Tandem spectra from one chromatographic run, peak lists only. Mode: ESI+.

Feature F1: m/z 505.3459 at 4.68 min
85.0222 7
111.0810 7
135.1181 38
137.1334 4
153.1297 100
154.1255 4
171.1428 29
172.1408 6
181.0879 7
189.1441 5
197.1339 4
273.0570 9
281.1741 5
301.9704 8
314.2097 5
334.2238 5

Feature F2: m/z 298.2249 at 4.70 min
158.0631 4
159.0693 100
160.0732 14
172.0770 86
173.0830 18
174.0859 2
183.0674 7
184.0775 16
185.0822 8
186.0906 9
196.0758 3
197.0821 3
198.0927 8
199.0995 5
200.1028 2
210.0934 9
211.0959 4
212.1099 4
224.1059 2
296.2025 40

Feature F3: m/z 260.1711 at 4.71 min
133.0588 16
146.0616 25
147.0673 12
154.0701 11
158.0594 16
175.0596 100
176.0632 35
186.0622 16
187.0601 13
188.0711 34
258.1476 31

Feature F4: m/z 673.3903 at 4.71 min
85.0339 7
135.1180 8
169.0048 9
203.0575 10
209.0966 8
211.1324 38
273.1412 11
284.2177 9
286.2200 9
288.1968 9
295.1317 11
315.1072 64
316.0994 7
333.1098 15
357.1799 28
374.3398 11
381.2599 100
382.2670 31
503.2442 38
505.2408 9
527.3217 34
543.2977 10

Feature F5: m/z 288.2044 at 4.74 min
146.0612 10
147.0685 16
174.0548 3
175.0650 100
176.0681 10
186.0563 26
187.0594 3
188.0726 23
189.0772 7
200.0755 2
202.0883 6
286.1849 24

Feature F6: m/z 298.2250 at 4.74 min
145.0532 4
158.0612 6
159.0691 84
160.0727 14
172.0771 100
173.0826 27
183.0685 3
184.0756 6
185.0814 6
186.0927 8
198.0907 7
199.1011 4
200.1077 5
210.0928 3
214.1228 2
296.2029 13

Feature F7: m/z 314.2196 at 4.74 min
146.0575 10
158.0618 19
159.0679 100
160.0741 21
162.0562 19
172.0773 58
173.0815 16
174.0562 18
175.0628 43
176.0698 21
183.0674 10
184.0774 73
185.0837 26
186.0892 19
188.0709 22
196.0761 13
198.0934 21
202.0893 14
210.0978 12
212.1060 12
296.2060 22
312.1991 15

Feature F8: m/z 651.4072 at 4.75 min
81.0614 3
85.0271 5
93.0739 3
97.0677 5
107.0863 6
111.1132 3
135.1201 21
153.0513 6
153.1292 100
154.1328 9
171.0700 8
171.1385 76
172.1430 13
179.0610 3
189.1517 7
193.0921 5
201.0778 4
239.0894 9
240.0926 4
245.2392 3
257.1015 4
293.1176 3

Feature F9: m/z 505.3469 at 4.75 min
85.0223 11
97.0669 9
104.0680 7
109.0883 6
111.1148 8
135.1245 17
153.1275 100
154.1316 30
171.1407 18
173.1402 7
225.0596 7
249.0873 7
283.2305 6
289.1830 5
339.2676 7
421.2179 7
440.1596 5

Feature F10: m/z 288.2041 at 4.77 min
146.0602 11
147.0682 14
159.0666 3
174.0558 4
175.0636 100
176.0672 11
186.0559 37
187.0584 5
188.0714 25
189.0776 6
200.0744 3
202.0889 4
286.1844 34

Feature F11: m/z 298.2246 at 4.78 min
146.0588 9
158.0690 7
159.0677 74
160.0704 9
168.0779 3
172.0758 100
173.0799 25
174.0579 7
175.0675 11
183.0711 8
184.0762 26
185.0844 11
186.0873 10
188.0759 3
196.0763 6
198.0922 7
199.0987 3
210.0915 17
211.0975 6
212.1077 7
224.1067 4
296.2004 32

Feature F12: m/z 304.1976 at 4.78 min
119.0798 15
144.0388 12
146.0656 15
148.0769 14
156.0941 13
159.0672 22
160.0668 19
174.0551 15
175.0628 95
176.0633 30
187.0807 13
188.0736 42
189.0762 33
201.0821 12
202.0843 22
203.0905 18
205.1792 15
218.0855 11
230.1169 14
236.1314 16
242.1341 11
302.2157 100

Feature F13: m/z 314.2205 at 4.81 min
146.0621 11
158.0601 41
159.0683 100
160.0753 26
162.0550 10
172.0769 67
173.0816 10
174.0556 17
175.0645 46
176.0694 19
183.0662 9
184.0766 27
185.0836 7
186.0887 10
188.0710 25
198.0926 25
202.0850 11
210.0933 9
212.1082 10
216.1033 16
296.2031 14
312.2241 7

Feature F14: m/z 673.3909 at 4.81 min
85.0279 7
110.9734 6
147.0624 6
169.0377 8
174.0213 7
211.1289 28
253.1469 8
315.1046 100
316.1055 7
317.1120 9
333.1167 19
357.1960 7
381.2651 86
382.2784 7
391.1606 9
397.3242 8
503.2556 14
504.2568 8
505.2450 7
527.3186 25
528.3254 6
529.3474 8

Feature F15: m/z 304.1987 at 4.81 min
105.0322 6
146.0593 8
147.0680 13
158.0639 6
159.0717 10
162.0588 7
173.0831 7
174.0586 8
175.0621 100
176.0680 20
178.0599 6
186.0556 6
186.1204 6
188.0728 10
189.0824 6
202.0861 11
217.1074 8
228.1099 7
230.1181 7
286.1888 8
301.2429 22
302.2135 49

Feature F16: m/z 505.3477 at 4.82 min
93.0674 8
95.0842 20
97.0632 5
107.0837 7
111.1144 14
115.0728 8
125.1054 8
135.1182 21
136.1231 9
137.1182 5
153.1272 100
171.1374 48
189.1484 6
203.0209 7
239.0886 4
373.2423 7
386.1844 6
459.2430 7

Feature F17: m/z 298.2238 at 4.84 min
91.0554 4
144.0786 5
147.0701 5
157.0830 4
159.0682 100
160.0722 17
168.0777 7
172.0750 74
173.0870 16
174.0499 6
175.0636 13
176.0649 4
183.0692 8
184.0763 62
185.0824 33
186.0905 16
196.0646 4
198.0889 12
210.0917 6
211.1039 17
216.1130 4
296.2001 15

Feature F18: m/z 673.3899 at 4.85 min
85.0279 10
168.0447 12
187.0631 9
189.0035 11
203.0209 9
211.1289 26
218.9333 8
245.0288 9
315.1043 49
331.1698 10
334.1234 9
381.2615 100
382.2596 40
383.2713 12
479.7936 10
493.3332 8
503.2462 52
504.2482 13
505.2639 8
527.3228 59
528.3135 23
529.3102 9

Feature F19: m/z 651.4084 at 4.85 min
71.0501 4
97.0626 7
103.0363 3
109.0993 4
111.0448 3
129.0556 11
135.1174 25
136.1199 8
147.0672 3
153.1274 100
154.1302 7
171.0643 6
171.1378 97
172.1412 13
189.1467 10
201.0753 5
214.8405 4
239.0909 15
257.1052 10
275.1162 3
293.1244 7
341.2734 6

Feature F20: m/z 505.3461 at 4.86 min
97.0676 11
111.1211 10
135.1194 12
136.1199 5
151.8154 6
153.1272 100
154.1352 7
155.1239 7
171.1380 37
172.1429 10
277.1904 4
283.2295 5
287.9800 5
305.2574 6
325.1381 6
485.0296 7

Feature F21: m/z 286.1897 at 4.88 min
146.0613 11
147.0677 6
174.0560 13
175.0638 38
176.0700 4
186.0571 100
187.0591 11
188.0705 20
189.0776 4
200.0709 9
201.0784 5
202.0877 10
214.0892 2

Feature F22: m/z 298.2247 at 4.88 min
144.0433 4
145.0517 7
147.0627 4
159.0697 100
160.0695 9
162.0493 5
168.0812 6
172.0773 86
173.0843 9
175.0839 4
184.0760 81
185.0835 46
186.0865 20
196.0766 6
198.0937 20
199.1007 8
200.1109 6
210.0900 15
211.0993 8
212.1049 10
240.1843 4
296.2021 24

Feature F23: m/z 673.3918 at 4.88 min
95.0829 9
124.9871 8
153.0512 7
182.9971 9
187.0547 7
211.1310 19
221.2031 7
245.1042 7
257.0670 6
286.1743 18
315.1048 68
333.1293 8
357.1804 10
361.2118 7
381.2646 100
382.2662 21
477.2568 7
502.7896 6
503.2442 29
504.2394 9
527.3112 19
575.7257 8

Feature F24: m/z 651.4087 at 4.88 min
85.0339 4
97.0634 4
101.0598 5
115.0742 7
129.0565 7
135.1178 25
147.0627 4
153.0494 6
153.1283 100
154.1335 11
171.1395 85
172.0680 3
172.1421 7
189.1500 12
201.0751 5
213.0728 4
239.0938 10
257.1068 5
275.1189 7
293.1237 7
341.2666 5
359.2761 3

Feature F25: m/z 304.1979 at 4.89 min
146.0595 30
159.0697 27
160.0691 25
162.0510 8
172.0743 17
173.0812 35
174.0553 23
175.0630 85
176.0652 16
186.0605 12
187.0896 11
188.0640 21
189.0739 11
197.1071 14
202.0847 33
204.1308 13
212.2392 8
213.0880 8
230.1172 15
275.1042 16
301.2396 67
302.2200 100

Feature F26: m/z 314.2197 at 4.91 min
146.0605 37
147.0654 34
159.0696 72
160.0702 30
172.0779 28
173.0805 10
174.0569 32
175.0625 100
176.0696 22
183.0711 11
184.0744 38
185.0815 9
186.0591 27
188.0732 74
189.0763 20
196.0799 12
198.0906 33
202.0839 20
211.0958 13
212.1155 9
213.0792 10
312.2280 74

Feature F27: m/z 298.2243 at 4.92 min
130.0617 3
135.1629 4
159.0682 53
160.0767 8
168.0788 12
170.0620 4
172.0746 45
173.0799 7
175.0663 3
183.0724 7
184.0764 100
185.0844 55
186.0877 15
187.0934 4
196.0826 3
198.0922 13
200.1028 3
201.0105 3
210.0893 8
211.0986 6
212.1078 7
296.2029 24

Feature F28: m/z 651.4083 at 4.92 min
83.0496 3
85.0300 4
97.0650 3
107.0873 2
109.1018 3
111.0444 4
111.1192 3
129.0579 5
135.1169 19
136.1221 3
153.0544 7
153.1284 100
154.1317 11
171.0706 3
171.1387 80
172.1423 8
189.1511 7
213.0786 3
239.0933 7
257.1028 4
275.1147 4
293.1248 5

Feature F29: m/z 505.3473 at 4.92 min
97.0699 5
110.1093 6
111.1110 6
125.1086 7
135.1211 11
136.1279 6
153.1284 100
154.1338 16
171.1387 89
237.1225 4
276.1525 4
323.2572 5
342.2664 5
455.3602 6
468.0702 5
505.3540 9

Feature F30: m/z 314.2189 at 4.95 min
146.0589 48
147.0648 11
158.0614 18
159.0685 73
160.0706 15
162.0562 16
172.0754 42
173.0811 10
174.0564 22
175.0627 100
176.0682 28
183.0683 16
184.0744 33
185.0833 20
186.0590 24
188.0706 64
189.0783 16
196.0774 11
198.0916 80
226.1161 11
240.1389 12
312.2243 33

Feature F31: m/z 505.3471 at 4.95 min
87.0797 7
95.0829 6
107.0828 3
110.1090 4
111.1213 4
129.0963 4
135.1178 43
136.1201 5
153.1300 100
154.1358 5
171.1378 53
172.1377 9
184.0764 6
189.1457 4
201.8875 7
276.1517 4
310.2113 5

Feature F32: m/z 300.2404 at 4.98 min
159.0686 41
160.0729 4
168.0812 3
172.0775 32
173.0815 5
174.0839 2
184.0772 37
185.0845 15
186.0883 6
188.0981 2
198.0914 4
298.2195 100

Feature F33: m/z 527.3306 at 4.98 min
140.9891 8
153.1298 9
161.0219 9
170.0503 10
171.0659 9
171.1409 10
174.0551 8
187.0545 17
198.0924 7
211.1304 100
212.1357 9
227.1291 8
229.1460 10
260.0389 8
290.1584 10
313.1143 8
317.1311 8
357.1911 92
358.1989 20
381.2667 100
382.2761 24
397.2227 8

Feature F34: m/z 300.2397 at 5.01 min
158.0612 3
159.0687 34
160.0757 4
168.0830 3
172.0779 33
173.0880 3
184.0758 33
185.0843 20
186.0891 13
298.2191 100

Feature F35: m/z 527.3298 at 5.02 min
146.9931 7
154.1334 5
169.0463 7
177.0110 5
185.0810 5
187.0547 17
189.0739 5
199.0627 7
211.1329 60
212.1422 13
251.1332 6
263.1010 4
271.1853 8
286.1816 5
315.2161 5
319.1439 6
323.1534 6
357.1878 100
358.1966 16
381.2580 83
382.2531 13
457.1972 5

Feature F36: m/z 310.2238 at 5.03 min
98.9754 10
102.0941 11
146.0573 26
158.0632 15
159.0691 99
172.0751 100
172.9638 14
173.0801 22
174.0527 11
175.0588 36
183.0662 16
184.0793 16
186.0803 20
188.0715 20
197.0819 13
198.0881 11
199.0602 33
210.0920 15
212.1158 13
213.0815 15
224.1190 14
227.1006 14

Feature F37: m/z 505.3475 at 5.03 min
69.0711 4
93.0737 3
95.0814 3
97.0666 6
101.0598 5
107.0869 8
111.0474 4
125.1011 3
135.1190 21
136.1236 4
153.1275 100
154.1346 5
171.1379 46
172.1451 6
173.0552 3
179.0607 3
189.1528 5
215.0558 3
255.1492 3
302.1920 3
415.1689 3
502.3509 2

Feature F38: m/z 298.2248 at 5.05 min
146.0596 2
158.0605 4
159.0692 50
160.0731 4
168.0820 9
172.0773 42
173.0825 9
184.0763 100
185.0827 50
186.0909 17
198.0921 12
199.1013 3
212.1046 2

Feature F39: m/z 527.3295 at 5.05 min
85.0281 7
187.0564 10
211.1306 66
229.1514 4
238.0456 7
283.1551 5
285.0999 6
287.1160 8
304.1900 5
322.2147 4
329.1647 8
355.1553 5
357.1874 58
358.1942 16
359.1888 11
365.2087 4
381.2607 100
382.2593 19
409.1519 4
415.2342 5
417.0416 5
525.2943 6

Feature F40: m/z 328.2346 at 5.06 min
120.0418 6
132.0755 6
149.0249 6
157.0914 5
159.0665 36
160.0734 13
162.0598 10
172.0773 46
173.0847 23
175.0636 13
186.0885 6
191.0403 7
199.0966 8
200.0799 6
211.0937 6
214.1223 9
224.1328 7
242.1643 6
325.2424 8
325.3459 6
326.2491 100
328.2376 26

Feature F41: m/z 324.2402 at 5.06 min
120.0488 9
130.0905 9
134.0829 10
150.0382 12
159.0675 18
160.0714 12
169.0878 12
172.0776 61
173.0820 34
178.0341 25
182.0586 10
183.0662 17
184.0772 100
185.0856 26
198.0902 45
199.0989 37
200.1075 11
202.1051 11
225.1208 11
226.1198 23
237.1024 10
244.0924 11

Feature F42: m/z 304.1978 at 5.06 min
130.0687 5
146.0596 5
159.0676 29
160.0757 14
172.0713 13
173.0782 12
174.0569 5
175.0644 23
178.0558 5
181.0966 5
189.0741 7
192.0774 5
199.0629 7
200.0714 12
214.0797 5
215.0986 6
216.1042 5
275.1361 5
301.2373 100
301.3618 5
302.2319 53
304.1933 19

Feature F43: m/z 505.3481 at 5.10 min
83.0532 2
93.0738 3
95.0842 10
97.0669 8
107.0870 2
109.1001 3
111.1199 4
126.1013 2
129.0530 4
135.1186 29
136.1211 3
143.0937 2
153.1276 100
154.1302 12
161.1275 3
163.1403 2
171.1389 46
172.1385 8
184.1372 3
189.1530 4
341.3349 2
503.3579 2

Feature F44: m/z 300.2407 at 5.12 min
146.0635 3
159.0686 100
160.0732 9
161.0720 3
168.0849 4
172.0768 52
173.0784 8
184.0752 35
185.0836 16
186.0905 9
187.0921 4
198.0943 4
214.1242 3
228.1426 3
242.1580 2
298.2181 83

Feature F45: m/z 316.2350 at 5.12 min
146.0632 11
147.0703 14
158.0596 7
159.0677 64
160.0730 15
162.0551 15
163.0506 5
172.0755 19
173.0840 4
174.0602 6
175.0630 37
176.0665 8
184.0765 7
186.0892 31
188.0697 24
189.0779 7
198.0909 4
200.1039 7
202.0843 4
209.0874 4
298.2234 5
314.2123 100

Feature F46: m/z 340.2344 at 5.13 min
139.0584 30
158.0580 31
159.0667 100
170.0858 27
172.0796 67
176.0709 53
184.0795 39
185.0846 23
188.0673 33
196.0828 37
198.0990 63
200.1073 67
210.0932 30
214.0918 24
215.0876 26
228.1488 30
242.1541 25
266.1599 30
298.0730 23
322.2487 27
324.2303 23
338.2052 26

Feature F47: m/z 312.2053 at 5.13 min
146.0619 42
147.0715 16
159.0686 27
174.0542 54
175.0634 82
176.0660 18
183.0642 17
186.0598 22
187.0649 14
188.0746 100
189.0792 34
197.0891 11
198.0926 23
199.0622 29
200.0718 24
202.0891 27
214.0922 16
227.0956 12
245.1077 27
251.1062 12
256.1888 11
298.2051 13

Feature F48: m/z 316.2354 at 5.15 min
116.0528 5
132.0460 6
144.0396 12
146.0606 19
147.0713 5
148.0707 5
158.0586 16
159.0678 100
160.0689 17
162.0570 44
172.0774 24
174.0588 7
175.0634 44
176.0710 17
185.0837 6
186.0895 30
188.0717 20
189.0787 11
200.0759 10
230.1267 5
245.1022 6
314.2115 84

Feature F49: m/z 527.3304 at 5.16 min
129.0456 4
137.1259 5
157.0752 5
169.0496 5
171.1376 4
185.0116 4
187.0633 8
211.1309 65
227.1005 6
239.1086 4
245.0340 4
263.0467 6
283.2405 4
290.6800 4
316.2303 6
357.1865 100
358.1864 8
359.1987 5
381.2615 89
382.2677 21
391.1737 5
472.2012 6

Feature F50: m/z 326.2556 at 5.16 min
131.0445 3
159.0687 26
160.0737 11
162.0509 3
172.0763 100
173.0819 24
175.0642 4
183.0695 7
184.0786 29
185.0866 9
186.0893 11
190.0349 3
198.0918 40
199.0965 10
210.0990 3
211.1050 3
212.1028 6
224.1113 5
254.8335 3
287.1588 3
300.2189 5
324.2339 98

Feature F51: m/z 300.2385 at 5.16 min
154.0621 14
158.0593 9
159.0685 52
160.0886 13
172.0721 31
173.0914 11
184.0742 44
185.0724 8
186.0655 14
187.0721 10
188.0760 7
191.0422 9
197.0801 12
198.0925 7
199.9359 7
200.0713 14
202.0867 8
213.0786 7
226.1313 9
228.0909 7
281.1312 7
298.2177 100

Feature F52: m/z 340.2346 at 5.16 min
158.0593 16
159.0691 100
172.0781 64
173.0833 18
176.0799 36
183.0832 16
184.0750 16
185.0836 17
187.0937 13
188.0640 12
198.0915 49
200.0690 21
210.0931 16
211.1014 12
212.1120 21
214.1152 11
216.1088 11
224.1038 15
252.1341 31
256.1682 16
266.1469 11
324.2276 28

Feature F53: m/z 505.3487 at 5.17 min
93.0719 3
95.0819 2
97.0651 3
107.0865 6
109.1014 5
111.1143 3
125.1296 2
135.1161 24
136.1177 4
153.1278 100
154.1315 8
171.1391 33
172.1426 5

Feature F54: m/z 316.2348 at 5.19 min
130.0631 5
146.0629 7
158.0593 5
159.0685 100
160.0749 8
162.0547 22
163.0576 6
172.0765 28
174.0554 9
175.0630 35
176.0697 17
185.0485 4
186.0918 24
187.0918 4
188.0733 17
198.0926 5
200.1093 5
208.0471 4
214.1218 4
242.1559 5
298.2183 5
314.2132 69

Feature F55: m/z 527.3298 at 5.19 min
151.0312 4
153.1251 4
169.0505 8
187.0563 12
207.0095 3
211.1334 50
240.1644 3
246.0379 4
255.2000 4
268.1184 5
296.1721 4
297.0943 3
313.0920 5
341.2285 3
357.1900 100
358.0268 4
358.1882 12
359.2044 3
373.2921 4
381.2628 77
382.2687 9
491.8626 5

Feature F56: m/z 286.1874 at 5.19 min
93.9427 4
129.0601 4
146.0629 25
147.0696 12
148.0847 4
158.0673 5
174.0581 11
175.0620 72
176.0745 5
186.0577 100
187.0642 12
188.0708 26
189.0744 8
200.0726 11
201.0764 5
202.0833 10
203.0900 5
210.0931 5
212.1121 5
214.0889 6
244.1319 4
245.1688 4

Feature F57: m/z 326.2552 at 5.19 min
159.0676 32
160.0804 12
168.0862 4
172.0765 100
173.0833 20
174.0854 4
175.0603 5
177.0364 4
180.0856 5
183.0660 9
184.0785 20
185.0848 14
186.0923 19
198.0924 39
199.1000 9
201.1184 5
210.0917 6
212.1063 7
224.1113 4
225.1181 6
226.1295 5
324.2349 77

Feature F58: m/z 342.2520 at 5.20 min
103.0559 15
158.0605 41
159.0668 100
160.0736 17
172.0793 45
173.0840 20
175.0658 35
176.0742 19
183.0660 22
184.0764 25
186.0839 27
188.0649 16
196.0743 30
198.0906 78
199.0948 15
200.1034 28
216.1076 14
230.1267 18
238.1292 20
244.1332 28
302.1586 13
340.2267 69

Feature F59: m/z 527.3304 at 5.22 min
189.0126 5
196.0436 7
211.1319 100
212.1353 5
213.1439 5
221.0325 5
245.1045 5
248.2024 4
249.1487 5
251.1130 6
272.1624 6
288.1969 6
337.1317 6
357.1874 84
358.1963 17
359.2036 11
381.2633 89
382.2676 25
383.1597 5
411.1913 6
416.2216 5
437.2136 6

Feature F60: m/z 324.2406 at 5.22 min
145.0454 5
156.0783 7
159.0685 44
160.0716 22
161.0776 8
170.1004 5
172.0764 100
173.0822 23
182.0969 7
183.0673 22
184.0776 64
185.0805 11
186.0916 10
196.0802 4
198.0930 64
199.0958 12
200.1063 13
210.0983 7
219.9251 4
225.1166 5
226.1281 8
254.1524 4

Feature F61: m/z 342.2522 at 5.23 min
158.0612 19
159.0692 42
160.0691 16
162.0567 9
172.0785 45
175.0602 9
183.0661 14
184.0771 14
186.0920 20
188.0720 15
196.0813 16
197.0872 12
198.0915 20
199.0987 14
202.0894 9
210.0932 12
228.1392 14
252.1342 15
266.1495 11
282.2724 9
324.2357 29
340.2274 100

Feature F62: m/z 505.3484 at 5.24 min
93.0721 4
95.0840 3
97.0658 3
107.0849 4
109.1081 2
111.1183 8
135.1198 38
136.1167 3
153.1288 100
154.1311 5
171.1391 44
172.1380 3
189.1507 2

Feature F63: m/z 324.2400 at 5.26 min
109.1016 3
159.0684 29
160.0781 9
172.0761 100
173.0848 22
182.0930 4
183.0770 7
184.0782 37
185.0860 12
186.0911 13
187.0983 4
190.0347 4
198.0917 41
199.0971 15
200.1046 5
210.0894 6
212.1031 4
224.1042 5
226.1208 3
238.1261 6
240.1385 4
252.1407 3

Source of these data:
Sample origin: Pseudomonas aeruginosa
Mass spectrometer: microTOF LC
Study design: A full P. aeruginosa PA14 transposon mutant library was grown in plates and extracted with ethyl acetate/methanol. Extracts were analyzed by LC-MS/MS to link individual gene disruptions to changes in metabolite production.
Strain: PA14
Genotype: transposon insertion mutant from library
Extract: ethyl acetate/methanol
Study: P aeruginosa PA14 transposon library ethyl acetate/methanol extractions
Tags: proteomics
